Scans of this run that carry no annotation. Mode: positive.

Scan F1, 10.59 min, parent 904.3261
strong (>30%): 226.954 634.888
medium (5-30%): 158.965 270.973 362.928 441.297 702.858 705.469 748.434 770.839 850.533 860.480 886.511 888.519

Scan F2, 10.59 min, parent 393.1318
strong (>30%): 130.158 167.084 168.045 172.116 173.013 216.927 225.124 255.969 331.168 378.399 390.194 390.262 391.212 391.274

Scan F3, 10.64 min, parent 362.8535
strong (>30%): 158.963 226.951
medium (5-30%): 159.963 165.076 197.973 227.949 230.007 242.177 252.883 294.928 360.237 360.319 361.146 361.239

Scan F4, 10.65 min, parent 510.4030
strong (>30%): 441.296 469.361 470.369
medium (5-30%): 226.954 271.168 367.065 442.295 445.207 445.343 471.091 471.130 471.371 507.336 507.798

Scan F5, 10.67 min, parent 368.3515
strong (>30%): 95.088 157.099 184.888 188.996 203.071 223.982 240.086 252.972 257.023 258.864 323.178 328.237 343.173 350.268

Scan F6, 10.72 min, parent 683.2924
strong (>30%): 192.098 226.952 227.955 287.079 318.170 323.913 376.225 381.348 550.355 605.468 613.342 614.464 615.779 639.768

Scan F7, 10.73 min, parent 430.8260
strong (>30%): 226.952
medium (5-30%): 129.993 133.090 158.964 228.961 289.172 311.296 312.287 374.270 415.256 428.236 428.266 428.426 429.311

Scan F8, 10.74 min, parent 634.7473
strong (>30%): 115.118 138.129 158.964 213.158 226.954 283.164 294.935 362.925 363.933 381.180 430.913 497.924 498.896 620.497

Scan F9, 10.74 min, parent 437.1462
strong (>30%): 153.098 172.120 434.285 435.290
medium (5-30%): 179.099 233.984 242.287 272.019 299.268 301.211 316.040 320.860 346.233 371.163

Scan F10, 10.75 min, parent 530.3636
strong (>30%): 105.071 166.091 223.102 226.950 255.142 291.196 325.063 362.929 482.391 527.029 527.284 527.425 528.426 528.556

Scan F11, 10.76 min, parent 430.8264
strong (>30%): 226.951
medium (5-30%): 158.016 158.962 177.160 183.112 199.155 227.952 311.297 322.946 328.274 367.216 374.273 429.275 429.319

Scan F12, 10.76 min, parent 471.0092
strong (>30%): 135.016 172.116 180.090 186.154 245.104 429.328 469.256 469.292 469.388
medium (5-30%): 175.016 197.116 427.316 464.810 469.200

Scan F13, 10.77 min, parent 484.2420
strong (>30%): 441.298 442.301
medium (5-30%): 226.968 352.903 382.435 443.301 481.258 482.260 482.456
weak (<5%): 245.076 315.156 480.221 481.332 481.425

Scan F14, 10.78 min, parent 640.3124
strong (>30%): 159.968 228.024 243.183 254.165 283.257 284.269 286.028 300.976 441.295 471.107 525.386 607.417 629.456 638.494

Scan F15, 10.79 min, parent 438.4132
strong (>30%): 172.107 187.226 199.124 214.256 242.281 243.137 243.307 251.053 270.316 285.097 295.084 315.156 371.158 436.293

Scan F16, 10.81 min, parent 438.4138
strong (>30%): 185.900 207.978 214.249 242.284 296.901 300.971 315.149 316.164 371.168 374.255 398.652 435.294 436.219 436.371

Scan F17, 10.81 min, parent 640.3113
strong (>30%): 226.952 272.203 283.262 311.237 371.176 441.298 507.139 516.702 566.918 571.451 576.390 594.400 603.917 638.453

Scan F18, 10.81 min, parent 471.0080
strong (>30%): 116.055 172.115 469.384
medium (5-30%): 118.051 128.142 175.020 227.190 328.210 355.225 428.305 468.229 468.302 469.288 469.470

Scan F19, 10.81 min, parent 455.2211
strong (>30%): 123.042 179.022 221.184 222.120 275.107 302.281 315.164 316.171 371.154 412.303 413.269 453.211 453.240 453.325

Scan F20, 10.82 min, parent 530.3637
strong (>30%): 105.080 159.124 188.098 216.919 226.950 303.147 333.949 337.135 341.349 426.404 526.089 527.406 528.405 528.442

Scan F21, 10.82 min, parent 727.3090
strong (>30%): 161.095 200.954 216.925 252.876 282.987 320.866 321.872 364.929 402.180 431.912 475.295 546.366 665.487 684.506

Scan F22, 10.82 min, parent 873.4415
strong (>30%): 441.298 442.302 455.314 456.318
medium (5-30%): 226.956 362.928 430.914 438.499 439.510 455.273 457.275 457.366 471.099 592.266

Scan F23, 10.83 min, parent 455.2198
strong (>30%): 140.976 175.022 185.886 221.163 226.959 229.134 315.155 347.750 365.298 385.181 412.314 452.298 453.255 453.296

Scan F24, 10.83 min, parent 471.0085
strong (>30%): 116.053 172.113 226.951 336.935 468.263 469.259 469.289 469.388
medium (5-30%): 207.147 235.140 286.038 337.098 405.126 439.296

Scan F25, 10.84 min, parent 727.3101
strong (>30%): 139.128 158.965 165.141 226.955 264.938 276.938 298.219 305.020 396.981 474.896 599.845 685.427 717.275 723.561

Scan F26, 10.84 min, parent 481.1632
strong (>30%): 441.297
medium (5-30%): 141.169 284.271 290.203 301.151 320.228 354.303 426.413 442.300 443.298 479.427 479.503 479.551
weak (<5%): 248.107

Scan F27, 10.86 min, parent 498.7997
strong (>30%): 226.952 455.314 456.316
medium (5-30%): 140.155 158.964 167.087 294.935 362.926 363.922 427.408 441.296 457.310 496.849 497.229

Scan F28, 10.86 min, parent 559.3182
strong (>30%): 93.072 160.167 171.064 226.174 242.935 333.171 342.191 351.168 433.296 556.478 557.297 557.363 557.392 557.437

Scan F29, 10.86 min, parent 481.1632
strong (>30%): 441.295
medium (5-30%): 66.091 127.153 154.975 198.157 277.100 303.133 403.054 442.301 443.308 478.220 478.928 479.278
weak (<5%): 165.092

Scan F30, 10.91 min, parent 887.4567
strong (>30%): 455.312 456.319
medium (5-30%): 111.121 226.950 265.960 268.963 301.224 332.932 362.927 441.287 471.284 471.343 885.397 885.562

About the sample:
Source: Cyanobacteria
Mass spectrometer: maXis
Preparation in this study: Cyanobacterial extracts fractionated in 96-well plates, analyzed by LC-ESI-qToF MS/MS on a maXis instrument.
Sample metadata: method: LC-ESI-qToF MS/MS, maXis
Dataset: Cyanobacteria
Repository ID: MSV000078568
